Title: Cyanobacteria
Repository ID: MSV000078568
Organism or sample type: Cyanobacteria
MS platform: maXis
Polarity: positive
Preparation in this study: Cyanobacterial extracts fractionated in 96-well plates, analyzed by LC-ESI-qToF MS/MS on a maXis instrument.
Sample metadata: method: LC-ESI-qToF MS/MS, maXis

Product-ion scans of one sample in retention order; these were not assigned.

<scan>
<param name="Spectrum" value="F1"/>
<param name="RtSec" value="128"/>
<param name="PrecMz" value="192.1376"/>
<m_z>192.136 119.048 91.055 120.053 172.095 139.981 148.990 150.951 153.006 138.940 168.919 134.975 165.000 167.979 149.961</m_z>
<intensity>1.000 0.177 0.126 0.104 0.102 0.097 0.090 0.090 0.084 0.082 0.077 0.069 0.069 0.053 0.051</intensity>
</scan>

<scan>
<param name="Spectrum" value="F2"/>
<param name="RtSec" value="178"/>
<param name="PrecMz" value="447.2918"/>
<m_z>447.289 444.245 445.297 445.350 445.211 417.265 271.217 359.250 264.115 105.071 140.998 257.056 142.077 262.152 140.141 253.134 428.201 157.082 367.018 189.127 267.200 263.184 164.094 175.109 176.137 219.095 234.155 168.992 194.053 317.201 340.188 359.201 176.108 192.141 293.200 361.018</m_z>
<intensity>1.000 0.157 0.145 0.128 0.103 0.101 0.094 0.094 0.091 0.088 0.088 0.088 0.086 0.086 0.084 0.084 0.084 0.083 0.083 0.081 0.081 0.079 0.077 0.077 0.077 0.077 0.077 0.076 0.076 0.076 0.076 0.076 0.074 0.074 0.074 0.074</intensity>
</scan>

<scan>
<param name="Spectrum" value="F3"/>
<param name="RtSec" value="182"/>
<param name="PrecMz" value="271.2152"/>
<m_z>271.215 160.138 195.148 228.118 105.068 137.133 167.152 135.077 97.073 157.105 171.120 103.055 172.073 212.154 125.133 109.071 187.993 191.027 179.068 221.112 232.960 147.079 147.113 153.067 228.091 140.111 220.095 114.133 119.068 198.060 258.978 269.198 153.962 165.166 195.069 109.100</m_z>
<intensity>1.000 0.198 0.169 0.138 0.111 0.109 0.109 0.107 0.105 0.105 0.105 0.103 0.101 0.099 0.091 0.089 0.089 0.089 0.087 0.087 0.087 0.085 0.085 0.085 0.085 0.083 0.083 0.082 0.082 0.082 0.082 0.082 0.080 0.080 0.080 0.078</intensity>
</scan>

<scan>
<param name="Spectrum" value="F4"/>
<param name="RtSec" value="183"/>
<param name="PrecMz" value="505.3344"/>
<m_z>505.331 503.303 313.219 408.336 173.128 376.273 398.284 389.204 305.184 261.138 167.031 174.059 191.112 197.123 109.062 135.082 383.114 125.048 144.082 205.122 343.138 143.047 236.163 442.250 255.136 291.040 464.034 301.198 369.195 425.173 462.176 136.081 182.048 211.106 262.141 319.101</m_z>
<intensity>1.000 0.114 0.102 0.089 0.087 0.087 0.087 0.084 0.083 0.080 0.078 0.078 0.077 0.077 0.075 0.075 0.075 0.074 0.074 0.074 0.074 0.072 0.072 0.072 0.071 0.071 0.071 0.069 0.069 0.069 0.069 0.068 0.068 0.068 0.068 0.068</intensity>
</scan>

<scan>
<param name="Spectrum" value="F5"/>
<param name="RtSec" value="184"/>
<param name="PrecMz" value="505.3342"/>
<m_z>505.331 503.294 163.073 380.140 194.047 461.295 335.206 280.106 217.099 241.166 486.277 229.124 357.149 235.125 273.145 279.104 185.108 251.168 332.087 348.097 396.070 333.202 336.180 343.061 449.669 498.719 101.055 435.246 464.279 225.122 294.258 336.217 378.113 415.231 470.216 487.252</m_z>
<intensity>1.000 0.180 0.113 0.108 0.099 0.097 0.094 0.092 0.090 0.090 0.090 0.088 0.088 0.087 0.087 0.087 0.085 0.083 0.083 0.083 0.083 0.081 0.081 0.081 0.081 0.081 0.080 0.080 0.080 0.078 0.078 0.078 0.078 0.078 0.078 0.078</intensity>
</scan>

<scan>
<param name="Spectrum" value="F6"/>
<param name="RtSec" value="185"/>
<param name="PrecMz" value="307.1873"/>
<m_z>307.187 305.199 305.161 184.073 257.128 194.011 289.179 246.868 296.166 207.151 227.073 113.096 154.937 259.074 106.073 109.102 135.111 228.082 296.094 141.090 153.092 219.068 252.118 263.194 91.051 144.032 145.106 223.060 228.982 163.119 219.121 222.066 289.081 195.144 233.175 154.987</m_z>
<intensity>1.000 0.616 0.229 0.115 0.115 0.102 0.099 0.093 0.089 0.084 0.083 0.081 0.080 0.080 0.075 0.075 0.075 0.075 0.075 0.074 0.074 0.074 0.074 0.074 0.072 0.072 0.072 0.069 0.069 0.068 0.068 0.068 0.068 0.066 0.066 0.065</intensity>
</scan>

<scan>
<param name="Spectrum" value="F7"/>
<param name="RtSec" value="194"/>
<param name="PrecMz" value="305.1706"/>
<m_z>305.171 131.084 159.117 181.125 286.121 162.131 215.092 295.187 234.118 284.064 145.087 233.198 162.085 97.081 184.127 286.178 101.002 260.232 303.157 289.162 123.040 183.026 183.056 196.919 285.219 209.121 226.094 290.195 267.252 105.065 287.165 288.232 146.033 152.942 303.195 189.162</m_z>
<intensity>1.000 0.144 0.131 0.131 0.123 0.118 0.118 0.116 0.114 0.110 0.108 0.108 0.105 0.103 0.103 0.101 0.097 0.097 0.095 0.092 0.090 0.090 0.090 0.088 0.088 0.086 0.086 0.086 0.084 0.082 0.082 0.082 0.080 0.080 0.080 0.077</intensity>
</scan>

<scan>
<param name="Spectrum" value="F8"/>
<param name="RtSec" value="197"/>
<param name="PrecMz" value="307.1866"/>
<m_z>305.169 307.187 291.197 273.186 271.167 261.186 183.071 173.092 289.255 275.125 131.084 230.956 203.049 251.180 265.112 228.064 231.174 303.992 180.079 184.029 105.068 113.090 269.165 170.075 241.067 294.210 117.065 162.060 165.051 180.047 209.098 216.979 260.126 133.063 181.943 214.908</m_z>
<intensity>1.000 0.765 0.212 0.173 0.122 0.121 0.114 0.101 0.101 0.089 0.082 0.081 0.079 0.078 0.078 0.076 0.076 0.076 0.075 0.075 0.073 0.073 0.073 0.072 0.072 0.069 0.068 0.068 0.068 0.068 0.068 0.068 0.068 0.066 0.066 0.066</intensity>
</scan>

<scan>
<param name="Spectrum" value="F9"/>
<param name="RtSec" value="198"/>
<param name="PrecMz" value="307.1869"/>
<m_z>307.188 305.167 221.109 183.066 261.083 213.114 247.103 142.080 148.155 245.163 162.975 283.077 143.920 123.036 243.105 116.107 228.078 233.112 267.054 247.131 105.075 145.123 277.222 193.931 203.143 234.158 237.198 269.113 126.909 137.057 235.171 240.999 285.071 121.094 133.104 195.094</m_z>
<intensity>1.000 0.357 0.079 0.069 0.060 0.058 0.058 0.056 0.055 0.055 0.053 0.053 0.052 0.051 0.051 0.050 0.050 0.050 0.050 0.049 0.047 0.047 0.047 0.046 0.046 0.046 0.046 0.045 0.044 0.044 0.044 0.044 0.044 0.043 0.043 0.043</intensity>
</scan>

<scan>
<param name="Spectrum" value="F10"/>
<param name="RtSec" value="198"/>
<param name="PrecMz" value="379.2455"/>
<m_z>379.244 169.096 377.228 308.168 351.208 340.170 377.660 361.194 217.029 337.802 342.144 344.186 353.700 210.054 328.217 107.049 135.043 258.994 163.078 305.173 245.153 319.094 329.141 351.131 157.100 318.227 362.150 377.301 151.106 167.103 195.122 133.079 145.123 257.146 283.062 237.094</m_z>
<intensity>1.000 0.175 0.144 0.134 0.128 0.126 0.118 0.115 0.113 0.113 0.113 0.113 0.113 0.109 0.107 0.105 0.103 0.103 0.099 0.097 0.095 0.093 0.093 0.093 0.091 0.089 0.089 0.089 0.087 0.087 0.087 0.085 0.085 0.085 0.085 0.082</intensity>
</scan>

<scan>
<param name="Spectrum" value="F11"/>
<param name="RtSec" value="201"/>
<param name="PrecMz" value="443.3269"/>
<m_z>443.324 264.189 275.927 441.107 322.133 191.109 249.055 440.681 151.949 189.094 245.107 286.137 165.054 306.234 361.139 395.210 183.083 306.164 287.131 369.141 158.961 279.107 397.167 146.050 316.981 372.909 399.734 408.247 240.073 265.251 324.205 345.146 367.118 157.062 216.829 306.910</m_z>
<intensity>1.000 0.126 0.126 0.126 0.124 0.122 0.119 0.119 0.117 0.117 0.100 0.097 0.095 0.095 0.095 0.095 0.093 0.093 0.091 0.091 0.089 0.089 0.089 0.086 0.086 0.086 0.086 0.086 0.084 0.084 0.084 0.084 0.084 0.082 0.082 0.082</intensity>
</scan>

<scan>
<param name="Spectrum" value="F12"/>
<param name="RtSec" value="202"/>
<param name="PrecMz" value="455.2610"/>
<m_z>455.259 453.235 124.075 452.275 446.806 105.069 262.148 384.806 351.181 420.278 150.832 290.100 330.163 356.896 203.091 453.720 275.950 316.057 371.166 397.699 173.081 315.898 331.046 357.088 216.038 241.101 293.205 318.226 329.245 340.209 372.229 451.239 124.988 346.142 354.258 401.232</m_z>
<intensity>1.000 0.090 0.070 0.068 0.067 0.061 0.061 0.060 0.058 0.058 0.057 0.057 0.056 0.056 0.055 0.055 0.053 0.052 0.052 0.052 0.051 0.051 0.051 0.051 0.050 0.050 0.050 0.050 0.050 0.050 0.050 0.050 0.049 0.049 0.049 0.049</intensity>
</scan>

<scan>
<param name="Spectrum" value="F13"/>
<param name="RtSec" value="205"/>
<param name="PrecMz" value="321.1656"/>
<m_z>321.166 162.971 180.983 240.985 319.217 319.190 305.175 164.968 242.156 95.054 309.031 199.127 244.117 283.159 304.162 127.084 217.075 140.039 166.160 214.080 219.171 244.055 256.071 302.128 277.023 242.980 184.070 283.098 118.874 155.073 209.146 274.115 210.178 241.976 283.128 258.193</m_z>
<intensity>1.000 0.200 0.083 0.081 0.081 0.066 0.060 0.051 0.050 0.046 0.046 0.046 0.044 0.043 0.043 0.043 0.042 0.040 0.039 0.039 0.039 0.039 0.039 0.039 0.038 0.036 0.036 0.035 0.034 0.034 0.034 0.034 0.033 0.033 0.033 0.033</intensity>
</scan>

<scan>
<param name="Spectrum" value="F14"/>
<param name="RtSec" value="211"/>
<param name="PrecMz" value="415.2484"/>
<m_z>415.247 413.140 333.219 351.253 337.113 412.335 413.031 231.152 240.184 387.102 400.296 211.091 239.121 285.145 315.128 343.149 398.232 131.080 151.072 259.218 330.146 147.110 214.202 261.077 303.153 397.843 195.099 225.151 265.077 267.145 381.200 105.037 347.043 390.013 315.191 316.189</m_z>
<intensity>1.000 0.062 0.060 0.053 0.048 0.045 0.044 0.040 0.040 0.040 0.040 0.040 0.040 0.040 0.040 0.040 0.040 0.039 0.039 0.039 0.039 0.038 0.038 0.038 0.038 0.038 0.037 0.037 0.036 0.036 0.036 0.035 0.035 0.035 0.034 0.034</intensity>
</scan>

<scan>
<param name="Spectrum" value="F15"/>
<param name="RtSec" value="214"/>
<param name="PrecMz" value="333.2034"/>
<m_z>333.201 331.188 331.129 88.067 316.226 225.749 256.909 293.206 105.091 246.168 44.957 127.147 152.067 165.090 290.181 313.011 313.191 314.179 110.064 161.132 209.936 214.914 233.120 275.125 275.207 298.998 304.200 130.074 231.158 287.098 162.969 254.180 330.386 276.109 191.177 259.083</m_z>
<intensity>1.000 0.393 0.067 0.060 0.059 0.054 0.052 0.051 0.046 0.041 0.040 0.039 0.038 0.038 0.037 0.037 0.037 0.037 0.036 0.036 0.036 0.036 0.036 0.036 0.036 0.036 0.036 0.036 0.035 0.035 0.034 0.034 0.034 0.033 0.033 0.033</intensity>
</scan>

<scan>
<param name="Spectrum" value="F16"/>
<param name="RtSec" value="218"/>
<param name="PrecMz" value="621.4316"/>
<m_z>333.202 334.205 315.190 316.192</m_z>
<intensity>1.000 0.249 0.246 0.040</intensity>
</scan>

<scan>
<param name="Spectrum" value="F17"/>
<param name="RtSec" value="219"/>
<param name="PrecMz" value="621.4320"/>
<m_z>333.202 334.205 315.190 311.216</m_z>
<intensity>1.000 0.176 0.163 0.053</intensity>
</scan>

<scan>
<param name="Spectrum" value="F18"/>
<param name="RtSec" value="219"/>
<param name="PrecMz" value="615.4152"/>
<m_z>309.173 615.412 327.184 331.185 613.342 333.202 329.170 325.195 311.215 253.210 291.161 310.174 267.069 579.385 599.405 332.169 328.189 597.408 279.164 345.193 330.171 271.225 326.214 598.401 261.109 464.334 311.907 251.051 419.235 319.192 606.763 531.240 330.370 189.127 196.139 225.218</m_z>
<intensity>1.000 0.748 0.418 0.247 0.232 0.230 0.221 0.203 0.190 0.153 0.142 0.140 0.133 0.130 0.124 0.111 0.110 0.110 0.109 0.106 0.101 0.097 0.097 0.096 0.093 0.085 0.080 0.078 0.075 0.074 0.074 0.069 0.068 0.067 0.067 0.067</intensity>
</scan>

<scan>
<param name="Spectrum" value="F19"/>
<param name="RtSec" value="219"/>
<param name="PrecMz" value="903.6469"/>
<m_z>615.413 579.391 597.402 616.414 327.182 309.171 580.394 598.405 561.380 345.193 310.175 617.413 333.198 599.404 621.429</m_z>
<intensity>1.000 0.429 0.324 0.307 0.248 0.213 0.107 0.078 0.066 0.066 0.063 0.060 0.052 0.043 0.043</intensity>
</scan>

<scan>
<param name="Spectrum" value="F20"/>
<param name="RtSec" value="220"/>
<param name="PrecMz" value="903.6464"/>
<m_z>615.412 309.170 616.416 579.392 327.184 597.398 345.194 598.406 580.396 561.380 617.414 328.189 599.413 291.164 428.788 333.201 601.375 583.394 621.416 547.804 301.070 310.176 371.209 541.320 581.428 361.154 471.308 515.305 205.150 442.359 279.131 329.183 835.110 497.848 542.186 173.065</m_z>
<intensity>1.000 0.523 0.480 0.463 0.452 0.333 0.270 0.222 0.200 0.180 0.132 0.131 0.105 0.081 0.081 0.076 0.073 0.071 0.068 0.062 0.061 0.061 0.061 0.061 0.061 0.060 0.060 0.060 0.059 0.058 0.056 0.056 0.055 0.054 0.054 0.053</intensity>
</scan>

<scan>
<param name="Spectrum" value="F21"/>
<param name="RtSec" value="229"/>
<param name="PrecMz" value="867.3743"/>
<m_z>453.166 454.166 455.167 437.194 450.356 820.546 429.196 463.566 457.176 453.254</m_z>
<intensity>1.000 0.297 0.209 0.113 0.049 0.047 0.044 0.044 0.043 0.041</intensity>
</scan>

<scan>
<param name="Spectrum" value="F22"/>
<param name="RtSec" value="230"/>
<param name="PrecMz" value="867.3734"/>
<m_z>453.167 454.170 455.162 437.201 688.097 438.199 443.213 598.072 608.092 437.116 521.218 758.394 526.900 304.162 318.159 367.228 432.158 537.340 790.910 598.486 292.134 750.685 653.001 223.090 376.006 413.233 587.894 700.647 865.526 294.876 397.128 560.359 651.354 363.188 819.253</m_z>
<intensity>1.000 0.527 0.281 0.136 0.126 0.090 0.084 0.084 0.082 0.080 0.079 0.077 0.076 0.072 0.072 0.072 0.072 0.067 0.067 0.066 0.064 0.064 0.062 0.061 0.061 0.061 0.061 0.061 0.061 0.059 0.059 0.059 0.059 0.057 0.057</intensity>
</scan>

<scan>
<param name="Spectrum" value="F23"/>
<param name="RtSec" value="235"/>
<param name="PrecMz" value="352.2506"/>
<m_z>352.251 334.238 335.244 124.005 277.175 217.193 128.013 117.072 205.125 125.003 250.267 249.078 137.144 143.071 275.173 126.065 145.107 235.125 315.195 252.262 157.098 129.071 219.186 233.090 179.071 209.124 105.993 165.167 185.095 199.157 299.204 272.034 149.126 175.152 167.106 262.865</m_z>
<intensity>1.000 0.587 0.168 0.089 0.065 0.050 0.049 0.048 0.048 0.045 0.045 0.045 0.042 0.042 0.042 0.041 0.041 0.041 0.040 0.039 0.038 0.038 0.038 0.038 0.037 0.037 0.036 0.036 0.036 0.036 0.036 0.035 0.034 0.034 0.034 0.034</intensity>
</scan>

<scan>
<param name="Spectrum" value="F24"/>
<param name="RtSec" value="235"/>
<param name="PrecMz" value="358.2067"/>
<m_z>358.207 279.198 245.114 187.987 228.741 229.084 276.202 187.123 313.167 356.193 147.118 355.282 217.143 340.188 251.140 206.078 278.051 348.086 229.920 73.010 241.064 325.203 337.247 277.169 331.123 198.139 342.287</m_z>
<intensity>1.000 0.317 0.186 0.159 0.159 0.150 0.147 0.144 0.141 0.141 0.138 0.135 0.132 0.132 0.129 0.126 0.123 0.123 0.120 0.117 0.114 0.111 0.111 0.108 0.108 0.105 0.105</intensity>
</scan>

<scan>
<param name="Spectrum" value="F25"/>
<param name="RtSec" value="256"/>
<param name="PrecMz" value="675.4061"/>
<m_z>349.198 350.197 500.205 675.397 402.281 377.165 403.152 294.777 268.229 371.179 265.190 277.103 379.294 267.203 135.008 389.188 425.826 596.268 598.544 183.129 296.193 384.190 108.079 151.104 606.057 352.214 543.155 308.129 318.312 424.111 582.141 614.854 226.941 287.162 332.170 544.297</m_z>
<intensity>1.000 0.312 0.118 0.092 0.076 0.075 0.074 0.069 0.067 0.067 0.065 0.065 0.065 0.064 0.062 0.062 0.062 0.062 0.060 0.058 0.058 0.058 0.057 0.057 0.056 0.054 0.054 0.053 0.053 0.053 0.053 0.053 0.051 0.051 0.051 0.051</intensity>
</scan>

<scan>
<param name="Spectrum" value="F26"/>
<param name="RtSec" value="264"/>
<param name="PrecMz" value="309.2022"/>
<m_z>309.202 291.192 273.182 307.188 307.235 293.215 307.099 197.113 211.131 201.088 292.200 307.153 143.085 123.075 149.094 177.095 179.103 199.145 214.989 218.156 229.069 230.952 286.120 231.252 162.966 118.922 148.124 151.111 185.124 231.049 239.153 245.190 254.977 155.041 165.082 194.899</m_z>
<intensity>1.000 0.269 0.140 0.090 0.087 0.086 0.077 0.072 0.066 0.064 0.056 0.053 0.052 0.051 0.051 0.050 0.050 0.050 0.048 0.047 0.047 0.047 0.047 0.046 0.045 0.044 0.044 0.044 0.044 0.044 0.044 0.044 0.044 0.043 0.043 0.043</intensity>
</scan>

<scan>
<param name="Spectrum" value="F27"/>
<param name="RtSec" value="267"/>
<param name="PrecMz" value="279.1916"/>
<m_z>279.193 277.216 109.102 115.939 149.145 235.175 256.135 166.163 186.098 105.069 174.138 182.021 153.125 219.181 263.236 217.125 107.084 153.094 161.129 213.158 118.996 196.093 218.978 178.076 135.109 199.151 212.986 237.036 107.105 147.118 181.120 189.119 277.132 195.919 231.180 155.140</m_z>
<intensity>1.000 0.342 0.110 0.099 0.085 0.085 0.082 0.081 0.079 0.074 0.074 0.074 0.073 0.071 0.071 0.070 0.068 0.068 0.066 0.066 0.064 0.064 0.064 0.063 0.061 0.061 0.061 0.061 0.060 0.060 0.060 0.060 0.059 0.057 0.057 0.056</intensity>
</scan>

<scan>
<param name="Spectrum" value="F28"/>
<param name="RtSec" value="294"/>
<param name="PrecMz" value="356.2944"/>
<m_z>322.308 340.319 323.312 225.216 324.316 109.097 313.177 303.233 341.327 314.194 268.060 245.163 354.211 253.220 307.155 338.120 179.177 95.083 101.004 125.131 336.255 153.008 296.060 170.150 354.261</m_z>
<intensity>1.000 0.451 0.166 0.087 0.083 0.082 0.073 0.068 0.067 0.061 0.058 0.053 0.052 0.050 0.050 0.049 0.048 0.047 0.045 0.045 0.045 0.044 0.043 0.040 0.040</intensity>
</scan>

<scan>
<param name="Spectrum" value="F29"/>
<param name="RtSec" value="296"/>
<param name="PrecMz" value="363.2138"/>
<m_z>363.212 361.233 318.192 325.224 218.077 135.042 215.179 302.876 250.078 139.005 143.877 157.097</m_z>
<intensity>1.000 0.121 0.083 0.077 0.076 0.066 0.063 0.062 0.057 0.054 0.053 0.053</intensity>
</scan>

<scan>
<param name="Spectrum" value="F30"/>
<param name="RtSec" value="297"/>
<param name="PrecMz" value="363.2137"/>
<m_z>363.212 226.948 158.967 290.185 229.169 320.059 323.228 361.155 205.051 293.112 357.740 154.957 221.088 231.141 267.018 161.094 197.137 303.011 255.212 339.051 175.190 281.137 361.242 260.187 310.117 320.112 262.855 361.106</m_z>
<intensity>1.000 0.126 0.074 0.071 0.069 0.064 0.063 0.063 0.060 0.059 0.059 0.058 0.058 0.058 0.058 0.056 0.056 0.056 0.055 0.055 0.053 0.053 0.052 0.051 0.051 0.051 0.049 0.048</intensity>
</scan>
